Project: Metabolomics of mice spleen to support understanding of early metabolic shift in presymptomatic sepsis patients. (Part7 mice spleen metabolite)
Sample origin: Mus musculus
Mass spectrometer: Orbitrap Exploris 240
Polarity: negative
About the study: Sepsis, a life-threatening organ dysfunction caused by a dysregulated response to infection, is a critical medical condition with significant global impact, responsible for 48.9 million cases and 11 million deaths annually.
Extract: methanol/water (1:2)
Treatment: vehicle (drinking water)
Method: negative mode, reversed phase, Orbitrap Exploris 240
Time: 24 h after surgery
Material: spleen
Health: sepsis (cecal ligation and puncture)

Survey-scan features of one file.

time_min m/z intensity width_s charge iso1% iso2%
1.91 291.992 1.9e5 3 - - -
1.91 305.029 1.9e5 3 - - -
1.91 302.021 1.9e5 3 - - -
1.91 344.032 1.4e5 3 - - -
1.91 415.184 1.2e5 4 1 22 -
1.91 331.963 1.2e5 3 - - -
1.91 294.997 1.2e5 3 - - -
1.91 319.073 9.4e4 3 - - -
1.91 325.973 8.2e4 3 - - -
1.91 204.101 8.1e4 3 - - -
1.91 286.026 6.9e4 3 - - -
1.91 350.975 6.6e4 3 - - -
1.92 274.859 7.9e4 15 - - -
1.92 319.028 6.9e4 11 1 35 -
1.93 102.949 2.7e5 11 - - -
1.93 304.869 1.7e5 15 1 18 -
1.93 339.838 1.1e5 10 1 22 42
1.93 463.923 9.2e4 3 - - -
1.93 192.034 8.5e4 3 - - -
1.93 295.963 6.8e4 3 - - -
1.94 162.839 5.1e5 9 1 3 34
1.94 160.842 5.0e5 10 - - -
1.94 272.958 1.4e5 3 - - -
1.94 258.978 1.4e5 3 - - -
1.94 304.984 1.3e5 3 - - -
1.94 183.848 1.1e5 9 - - -
1.94 305.992 1.0e5 3 - - -
1.94 128.035 9.8e4 3 - - -
1.94 185.845 8.6e4 8 - - -
1.95 178.018 2.1e5 3 - - -
1.95 126.881 1.8e5 7 - - -
1.95 171.077 1.3e5 5 - - -
1.95 239.903 1.3e5 13 - - -
1.95 128.878 1.3e5 5 - - -
1.95 256.955 1.2e5 13 - - -
1.95 187.861 1.1e5 11 - - -
1.95 134.988 9.7e4 14 - - -
1.95 238.858 7.6e4 7 - - -
1.95 189.858 7.2e4 11 - - -
1.96 244.167 4.7e5 3 1 15 -
1.96 235.039 8.7e4 2 - - -
1.96 170.833 6.9e4 14 - - -
1.98 274.141 4.8e5 3 1 12 -
1.98 201.088 9.0e4 12 1 13 -
1.99 203.067 1.2e5 4 - - -
1.99 274.105 8.1e4 3 - - -
1.99 353.913 7.5e4 4 - - -
1.99 321.930 7.2e4 4 - - -
2.00 270.157 6.6e4 4 - - -
2.01 229.874 1.9e5 9 - - -
2.02 511.793 9.2e4 9 1 25 -
2.02 307.856 8.7e4 13 - - -
2.02 465.787 8.0e4 9 1 36 -
2.04 205.840 4.8e5 7 - - -
2.04 207.837 4.6e5 7 - - -
2.04 197.902 4.1e5 7 - - -
2.04 163.847 2.0e5 7 - - -
2.04 161.850 1.8e5 7 - - -
2.04 100.934 1.8e5 7 - - -
2.04 209.834 1.7e5 7 - - -
2.04 129.936 1.6e5 7 - - -
2.04 187.874 1.5e5 6 - - -
2.04 199.899 1.5e5 8 - - -
2.04 163.941 1.5e5 14 - - -
2.04 219.863 1.4e5 6 - - -
2.04 123.902 1.3e5 9 - - -
2.04 197.808 1.2e5 9 - - -
2.04 153.913 1.0e5 8 - - -
2.04 129.867 1.0e5 7 - - -
2.04 189.870 1.0e5 7 - - -
2.04 195.811 1.0e5 9 - - -
2.04 238.875 1.0e5 6 - - -
2.04 179.936 9.7e4 9 - - -
2.04 223.902 9.0e4 9 - - -
2.04 173.926 7.8e4 7 - - -
2.04 293.885 7.6e4 6 - - -
2.04 133.907 7.5e4 9 - - -
2.04 213.873 7.5e4 6 - - -
2.04 123.878 7.1e4 7 - - -
2.04 144.923 6.9e4 7 - - -
2.04 265.890 6.6e4 6 - - -
2.04 165.844 6.6e4 6 - - -
2.05 219.845 2.3e5 9 - - -
2.05 221.842 1.7e5 9 - - -
2.05 255.822 1.1e5 9 - - -
2.05 257.819 1.0e5 8 - - -
2.05 231.871 7.4e4 10 - - -
2.07 68.996 6.2e5 6 - - -
2.07 249.055 2.7e5 3 - - -
2.08 389.168 1.2e5 3 1 18 -
2.08 377.898 9.2e4 5 1 19 -
2.09 186.046 5.7e5 3 1 6 28
2.09 178.920 4.7e5 6 1 3 37
2.09 232.976 4.0e5 3 - - -
2.09 268.978 3.2e5 4 1 9 6
2.09 229.952 2.8e5 4 - - -
2.09 227.937 2.5e5 3 - - -
2.09 188.949 2.3e5 4 - - -
2.09 187.978 1.9e5 4 - - -
2.09 203.014 1.7e5 4 - - -
2.09 144.959 1.6e5 4 - - -
2.09 229.972 1.3e5 4 - - -
2.09 332.900 1.3e5 4 1 9 21
2.09 227.973 1.0e5 3 - - -
2.09 221.012 9.9e4 3 - - -
2.09 214.897 9.6e4 5 - - -
2.09 87.009 9.2e4 4 - - -
2.09 242.979 8.9e4 3 - - -
2.09 115.021 8.8e4 6 - - -
2.09 304.935 8.5e4 3 - - -
2.09 201.038 8.3e4 3 - - -
2.09 420.916 6.8e4 5 1 39 -
2.09 375.919 6.6e4 3 - - -
2.11 243.968 3.8e5 3 1 9 -
2.11 313.004 2.2e5 3 1 12 -
2.11 185.963 1.1e5 4 - - -
2.11 306.936 1.1e5 4 - - -
2.11 183.947 9.4e4 4 - - -
2.11 303.936 8.4e4 3 - - -
2.11 300.937 7.4e4 3 - - -
2.11 234.976 7.0e4 3 - - -
2.12 90.028 6.4e5 4 - - -
2.12 346.880 1.8e5 6 1 15 -
2.12 374.042 1.5e5 3 - - -
2.12 331.024 1.2e5 4 - - -
2.12 377.050 7.8e4 3 - - -
2.12 375.050 7.1e4 3 - - -
2.12 415.231 6.7e4 4 - - -
2.13 102.949 2.4e5 5 - - -
2.13 262.087 2.1e5 3 1 9 -
2.13 334.880 7.9e4 10 - - -
2.13 392.885 7.5e4 5 - - -
2.13 234.915 6.6e4 7 - - -
2.14 68.996 6.1e5 5 - - -
2.14 262.909 2.6e5 8 - - -
2.14 260.909 1.8e5 8 - - -
2.14 256.911 1.6e5 8 - - -
2.15 171.947 3.0e5 7 - - -
2.15 213.889 2.8e5 8 - - -
2.15 261.073 2.1e5 3 1 9 -
2.15 215.886 2.0e5 8 - - -
2.15 259.910 1.9e5 8 - - -
2.15 223.918 1.6e5 6 - - -
2.15 261.910 1.1e5 8 - - -
2.15 264.912 1.1e5 8 - - -
2.15 233.947 1.1e5 8 - - -
2.15 258.909 9.4e4 8 - - -
2.15 169.899 8.1e4 8 - - -
2.16 389.053 1.0e5 3 - - -
2.16 344.055 8.2e4 3 - - -
2.16 379.024 6.7e4 3 - - -
2.18 228.099 1.8e5 4 1 10 -
2.18 136.863 1.4e5 24 - - -
2.18 187.109 1.4e5 4 - - -
2.18 126.881 1.3e5 6 - - -
2.18 187.861 8.5e4 6 - - -
2.18 128.878 7.9e4 6 - - -
2.18 183.848 7.8e4 6 - - -
2.18 379.877 7.0e4 6 - - -
2.21 68.996 5.4e5 3 - - -
2.21 362.042 5.2e5 3 1 12 2
2.21 173.093 4.8e5 4 1 8 -
2.21 524.135 1.6e5 3 1 21 -
2.21 317.044 1.6e5 4 1 14 78
2.21 488.158 1.5e5 3 1 33 -
2.21 316.036 1.2e5 3 - - -
2.21 307.016 1.2e5 3 - - -
2.21 306.008 1.0e5 4 - - -
2.21 345.978 9.3e4 4 - - -
2.21 360.062 9.2e4 3 1 16 -
2.21 333.089 7.4e4 3 - - -
2.21 396.039 7.4e4 3 - - -
2.23 100.934 9.5e4 5 - - -
2.23 255.822 7.9e4 10 - - -
2.24 219.845 1.4e5 11 - - -
2.24 257.819 7.0e4 11 - - -
2.26 68.996 4.3e5 4 - - -
2.27 116.929 2.4e5 52 - - -
2.27 129.936 2.0e5 6 - - -
2.27 144.923 1.3e5 6 - - -
2.27 173.926 9.4e4 6 - - -
2.27 223.902 8.9e4 7 - - -
2.28 205.840 3.0e5 6 - - -
2.28 207.837 2.9e5 6 - - -
2.28 163.847 1.2e5 5 - - -
2.28 219.863 1.1e5 5 - - -
2.28 221.842 9.4e4 11 - - -
2.28 238.875 8.1e4 5 - - -
2.30 197.902 4.3e5 7 - - -
2.30 229.874 1.7e5 11 - - -
2.30 187.874 1.4e5 5 - - -
2.30 199.899 1.3e5 7 - - -
2.30 161.850 1.1e5 6 - - -
2.30 153.913 1.1e5 7 - - -
2.30 189.871 1.0e5 6 - - -
2.30 209.834 9.4e4 5 - - -
2.31 348.859 2.2e5 122 - - -
2.32 274.859 9.4e4 94 1 21 -
2.33 293.975 5.3e5 4 1 7 6
2.33 283.945 4.2e5 3 1 6 40
2.33 102.949 3.4e5 9 - - -
2.33 282.937 3.0e5 4 - - -
2.33 290.987 1.8e5 3 - - -
2.33 237.055 1.8e5 3 - - -
2.33 336.992 1.7e5 4 - - -
2.33 614.838 1.3e5 5 1 28 -
2.33 191.020 9.7e4 7 - - -
2.33 349.868 9.1e4 6 - - -
2.33 237.940 8.6e4 3 - - -
2.33 351.933 8.4e4 3 - - -
2.33 339.838 7.7e4 6 - - -
2.34 545.063 6.0e5 3 - - -
2.34 451.905 5.9e5 3 1 23 10
2.34 352.022 5.1e5 3 - - -
2.34 385.983 5.1e5 3 1 32 36
2.34 233.953 4.2e5 3 - - -
2.34 273.917 4.0e5 3 - - -
2.34 499.058 3.6e5 3 - - -
2.34 510.005 3.3e5 3 1 15 8
2.34 248.976 3.2e5 4 - - -
2.34 301.982 3.2e5 4 1 10 14
2.34 463.999 2.2e5 4 1 28 -
2.34 275.913 2.2e5 3 - - -
2.34 394.016 2.1e5 3 - - -
2.34 223.924 2.1e5 3 - - -
2.34 413.064 2.0e5 3 - - -
2.34 405.899 1.4e5 3 1 22 -
2.34 341.993 1.3e5 3 - - -
2.34 535.034 1.3e5 3 - - -
2.34 338.972 1.2e5 4 - - -
2.34 238.948 1.2e5 4 - - -
2.34 188.941 1.2e5 6 1 18 -
2.34 717.884 1.2e5 3 1 38 -
2.34 440.038 1.1e5 3 - - -
2.34 334.977 1.1e5 3 - - -
2.34 326.964 1.1e5 4 - - -
2.34 554.951 9.6e4 3 - - -
2.34 547.059 9.0e4 3 - - -
2.34 613.051 8.7e4 3 - - -
2.34 264.013 8.4e4 4 - - -
2.34 290.971 8.2e4 4 - - -
2.34 229.937 7.6e4 5 - - -
2.34 413.002 7.5e4 3 - - -
2.34 405.027 7.5e4 3 - - -
2.34 499.976 7.3e4 3 - - -
2.34 449.910 7.3e4 4 - - -
2.34 157.931 6.9e4 5 - - -
2.34 431.989 6.8e4 3 - - -
2.34 321.929 6.8e4 4 - - -
2.34 143.952 6.8e4 6 - - -
2.34 185.947 6.6e4 6 - - -
2.35 272.909 2.7e5 4 - - -
2.35 274.906 2.0e5 4 - - -
2.35 360.953 1.7e5 6 - - -
2.35 284.934 1.2e5 4 - - -
2.35 310.882 1.2e5 4 - - -
2.35 308.885 1.2e5 4 - - -
2.35 276.139 8.4e4 4 - - -
2.35 406.959 8.0e4 5 - - -
2.35 350.925 7.1e4 5 - - -
2.37 162.839 3.6e5 6 - - -
2.37 160.842 3.4e5 6 - - -
2.37 155.874 3.0e5 6 - - -
2.37 157.872 1.9e5 6 - - -
2.37 162.893 1.3e5 121 - - -
2.37 164.836 1.2e5 5 - - -
2.37 128.878 1.1e5 6 - - -
2.37 183.848 6.9e4 6 - - -
2.38 132.868 4.9e5 6 - - -
2.38 134.865 3.6e5 6 - - -
2.38 136.863 1.4e5 6 - - -
2.40 100.934 2.6e5 3 - - -
2.40 235.076 1.8e5 4 1 9 -
2.40 129.867 1.1e5 6 - - -
2.40 238.875 1.0e5 6 - - -
2.40 189.871 9.9e4 6 - - -
2.40 133.907 9.4e4 8 - - -
2.40 144.923 8.4e4 4 - - -
2.40 275.919 7.4e4 5 - - -
2.40 85.947 6.7e4 4 - - -
2.40 265.890 6.7e4 5 - - -
2.42 207.837 4.4e5 5 1 2 33
2.42 205.840 4.2e5 6 - - -
2.42 163.847 1.8e5 6 - - -
2.42 161.850 1.7e5 5 - - -
2.42 187.874 1.4e5 6 - - -
2.42 219.863 1.3e5 6 - - -
2.42 148.879 7.9e4 5 - - -
2.42 123.878 7.8e4 5 - - -
2.42 293.885 7.2e4 6 - - -
2.45 102.949 2.8e5 3 - - -
2.45 126.881 1.6e5 6 - - -
2.46 256.955 9.4e4 41 - - -
2.46 339.838 8.3e4 6 - - -
2.46 111.020 7.5e4 2 - - -
2.46 189.858 6.5e4 6 - - -
2.48 162.839 4.2e5 6 - - -
2.48 160.842 3.8e5 7 - - -
2.48 403.105 1.4e5 4 1 18 -
2.48 359.996 1.3e5 4 1 13 17
2.48 164.836 1.3e5 8 - - -
2.48 358.107 1.1e5 4 1 17 29
2.48 393.076 9.1e4 4 1 15 31
2.48 358.988 8.0e4 5 - - -
2.48 383.047 7.5e4 3 1 30 53
2.52 100.934 2.4e5 3 - - -
2.52 197.808 1.4e5 24 - - -
2.52 195.811 1.1e5 29 - - -
2.53 221.842 1.5e5 34 - - -
2.54 219.845 2.1e5 86 - - -
2.59 313.953 6.7e4 4 - - -
2.60 132.868 4.7e5 17 - - -
2.60 134.865 4.1e5 13 - - -
2.60 155.874 2.2e5 18 - - -
2.60 136.863 1.4e5 14 - - -
2.63 254.897 5.5e5 4 - - -
2.63 68.996 4.7e5 9 - - -
2.63 288.877 4.2e5 4 1 5 95
2.63 218.939 2.0e5 5 - - -
2.63 298.906 1.9e5 4 - - -
2.63 300.903 1.3e5 4 - - -
2.63 227.960 1.1e5 5 - - -
2.63 292.871 1.1e5 4 - - -
2.63 255.822 9.0e4 14 - - -
2.63 256.894 7.7e4 4 - - -
2.63 220.936 6.9e4 5 - - -
2.63 170.833 6.6e4 16 - - -
2.64 272.958 3.8e5 5 1 9 -
2.64 228.968 2.1e5 5 1 5 -
2.64 217.931 1.6e5 4 - - -
2.64 345.966 1.5e5 4 - - -
2.64 309.990 1.1e5 4 - - -
2.64 253.909 1.1e5 4 - - -
2.64 262.015 1.1e5 4 - - -
2.64 257.819 8.8e4 32 - - -
2.64 290.010 8.2e4 4 - - -
2.64 312.911 7.5e4 4 - - -
2.64 255.906 7.2e4 5 - - -
2.64 373.890 7.2e4 5 - - -
2.64 208.910 7.0e4 4 - - -
2.64 244.963 6.9e4 5 - - -
2.65 368.158 1.0e5 4 1 21 -
2.65 243.062 7.1e4 4 - - -
2.66 304.145 2.3e5 5 1 13 5
2.67 289.068 6.6e4 4 - - -
2.72 403.105 2.6e5 4 1 20 -
2.72 239.903 1.7e5 34 - - -
2.72 358.107 1.6e5 5 1 16 29
2.72 157.872 1.5e5 17 - - -
2.72 170.871 1.5e5 10 - - -
2.72 393.076 1.3e5 4 1 19 34
2.72 164.836 1.2e5 7 - - -
2.72 128.878 1.2e5 8 - - -
2.72 187.861 1.1e5 7 - - -
2.72 172.868 1.0e5 8 - - -
2.72 183.848 1.0e5 8 - - -
2.72 383.047 7.8e4 4 1 21 76
2.72 238.858 7.0e4 7 - - -
2.72 189.858 6.9e4 8 - - -
2.73 68.996 5.3e5 9 - - -
2.73 160.842 3.7e5 7 1 4 -
2.73 102.949 3.0e5 24 - - -
2.73 136.910 1.6e5 8 - - -
2.74 89.024 4.4e5 110 - - -
2.74 229.874 2.2e5 88 - - -
2.74 134.988 1.1e5 74 - - -
2.74 180.973 8.7e4 36 - - -
2.76 257.914 8.1e4 88 - - -
2.76 231.871 7.9e4 88 - - -
2.77 402.040 8.0e4 3 - - -
2.78 412.069 1.5e5 4 1 16 -
2.78 367.071 1.3e5 4 1 16 47
2.83 205.840 5.5e5 14 1 2 96
2.83 161.850 2.1e5 13 - - -
2.83 123.902 1.7e5 34 - - -
2.83 129.867 1.4e5 16 - - -
2.83 238.875 1.1e5 33 - - -
2.83 293.885 1.1e5 16 - - -
2.83 143.884 8.5e4 14 - - -
2.83 165.844 6.8e4 14 - - -
2.84 163.847 2.2e5 15 - - -
2.84 209.834 1.9e5 16 - - -
2.84 219.863 1.9e5 18 - - -
2.84 187.874 1.8e5 18 - - -
2.84 213.873 1.1e5 15 - - -
2.84 148.879 8.9e4 33 - - -
2.84 226.900 7.4e4 15 - - -
2.85 102.934 7.3e4 39 - - -
2.86 123.878 9.8e4 15 - - -
2.90 102.949 2.7e5 5 - - -
2.90 322.045 1.6e5 5 - - -
2.93 116.928 3.2e5 16 - - -
2.93 144.923 2.1e5 4 - - -
2.93 173.926 2.1e5 4 - - -
2.93 85.947 1.4e5 4 - - -
2.93 189.871 1.3e5 19 - - -
2.93 133.907 9.9e4 34 - - -
2.93 265.890 8.7e4 16 - - -
2.94 129.936 4.8e5 4 1 4 -
2.94 308.162 2.3e5 5 1 17 -
